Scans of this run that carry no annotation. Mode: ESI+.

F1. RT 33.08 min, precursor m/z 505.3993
#Mass	int
496.847	1.000
447.254	0.993
445.223	0.830
487.449	0.788
488.266	0.752
252.989	0.332
389.113	0.319
463.161	0.284
495.899	0.260
470.235	0.246
419.935	0.246
497.472	0.226
469.202	0.212
347.180	0.173

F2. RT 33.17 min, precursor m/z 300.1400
#Mass	int
283.246	1.000
240.175	0.973
245.100	0.491
113.127	0.326
137.176	0.252
253.103	0.213
228.130	0.187
255.179	0.152
282.276	0.151
284.228	0.150
200.811	0.147
225.265	0.124
174.079	0.120
171.025	0.097

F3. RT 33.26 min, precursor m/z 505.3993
#Mass	int
496.878	1.000
447.119	0.920
488.277	0.920
445.026	0.892
487.377	0.854
387.201	0.707
445.884	0.546
388.956	0.443
497.480	0.386
448.054	0.340
419.830	0.267
421.052	0.230
463.329	0.228
269.121	0.221

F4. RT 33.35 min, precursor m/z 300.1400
#Mass	int
282.281	1.000
245.051	0.387
283.136	0.318
240.875	0.299
240.203	0.225
195.130	0.208
123.946	0.207
167.131	0.190
107.982	0.182
109.091	0.168
167.956	0.144
218.135	0.127
81.085	0.056

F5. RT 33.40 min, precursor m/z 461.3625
#Mass	int
289.071	1.000
303.058	0.913
141.099	0.908
155.071	0.571
99.032	0.482
307.116	0.410
85.071	0.367
321.155	0.286
148.988	0.106
403.098	0.069
443.353	0.054
401.027	0.052
345.049	0.041
97.122	0.034

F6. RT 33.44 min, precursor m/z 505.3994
#Mass	int
505.394	1.000
447.247	0.534
496.789	0.452
487.416	0.300
488.365	0.266
387.224	0.210
497.453	0.204
420.236	0.180
448.201	0.139
469.135	0.131
446.379	0.120
253.062	0.112
445.250	0.101
449.344	0.094

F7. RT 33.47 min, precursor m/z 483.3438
#Mass	int
483.350	1.000
466.325	0.033
465.326	0.032
343.289	0.024
425.315	0.021
329.192	0.019
423.232	0.017
424.233	0.013
474.898	0.009
399.066	0.006
283.094	0.006
330.267	0.006

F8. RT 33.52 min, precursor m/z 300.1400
#Mass	int
245.053	1.000
283.150	0.776
282.178	0.646
178.167	0.338
257.249	0.300
138.990	0.232
211.854	0.222
154.065	0.193
109.087	0.176
173.029	0.167
242.237	0.144
254.255	0.129
179.064	0.104

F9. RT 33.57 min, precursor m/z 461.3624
#Mass	int
289.059	1.000
303.160	0.789
141.108	0.743
155.097	0.632
99.082	0.443
85.093	0.407
321.130	0.380
307.140	0.373
149.005	0.115
443.285	0.082
403.157	0.077
401.026	0.072
83.087	0.066
112.988	0.054

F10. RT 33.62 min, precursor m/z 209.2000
#Mass	int
148.974	1.000
190.992	0.759
166.996	0.495
182.169	0.280
139.044	0.271
100.127	0.120
152.026	0.041
153.147	0.038
166.157	0.029
189.935	0.026

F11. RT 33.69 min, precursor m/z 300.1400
#Mass	int
283.221	1.000
81.019	0.345
240.023	0.282
171.112	0.222
224.064	0.200
166.089	0.133
256.115	0.121
123.081	0.107
108.024	0.079
213.054	0.048

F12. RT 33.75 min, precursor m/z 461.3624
#Mass	int
289.059	1.000
303.065	0.836
141.127	0.832
155.096	0.623
85.078	0.430
321.151	0.345
307.109	0.335
149.003	0.098
443.284	0.081
113.119	0.080
83.073	0.067
401.220	0.053
403.207	0.050
345.038	0.036

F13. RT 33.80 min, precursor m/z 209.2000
#Mass	int
148.995	1.000
190.970	0.862
167.162	0.461
182.175	0.408
139.072	0.307
100.117	0.126
153.118	0.059
192.182	0.027
167.992	0.022
152.196	0.021

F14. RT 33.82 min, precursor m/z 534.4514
#Mass	int
517.268	1.000
516.305	0.575
475.254	0.557
477.071	0.454
256.282	0.437
476.344	0.388
186.066	0.348
474.233	0.244
377.185	0.236
498.260	0.223
449.011	0.212
418.117	0.171
448.021	0.161
417.004	0.158

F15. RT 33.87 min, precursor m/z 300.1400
#Mass	int
300.137	1.000
245.092	0.162
283.250	0.146
253.309	0.105
282.310	0.099
272.021	0.070
114.066	0.048
126.095	0.037
232.161	0.029
241.123	0.025
241.995	0.025
268.291	0.016
257.224	0.015
199.973	0.012

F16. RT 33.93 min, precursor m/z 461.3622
#Mass	int
289.073	1.000
141.082	0.918
303.042	0.913
155.056	0.678
99.028	0.501
85.099	0.443
307.146	0.405
321.138	0.344
403.105	0.119
148.963	0.112
401.144	0.095
443.098	0.084
83.034	0.076
113.104	0.070

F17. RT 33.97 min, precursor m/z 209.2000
#Mass	int
149.039	1.000
191.007	0.882
167.089	0.485
182.202	0.333
139.110	0.297
100.114	0.129
153.193	0.063

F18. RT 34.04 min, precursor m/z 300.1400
#Mass	int
245.123	1.000
241.980	0.712
283.270	0.650
240.106	0.304
215.207	0.206
265.188	0.146
143.084	0.064

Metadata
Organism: Homo sapiens
Instrument: LTQ Velos ETD
Preparation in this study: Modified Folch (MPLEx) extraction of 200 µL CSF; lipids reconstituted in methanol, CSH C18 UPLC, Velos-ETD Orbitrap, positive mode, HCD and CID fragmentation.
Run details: clinical group: reference population (no known metabolic disease); method: lipidomics LC-MS/MS positive mode; material: cerebrospinal fluid
Dataset: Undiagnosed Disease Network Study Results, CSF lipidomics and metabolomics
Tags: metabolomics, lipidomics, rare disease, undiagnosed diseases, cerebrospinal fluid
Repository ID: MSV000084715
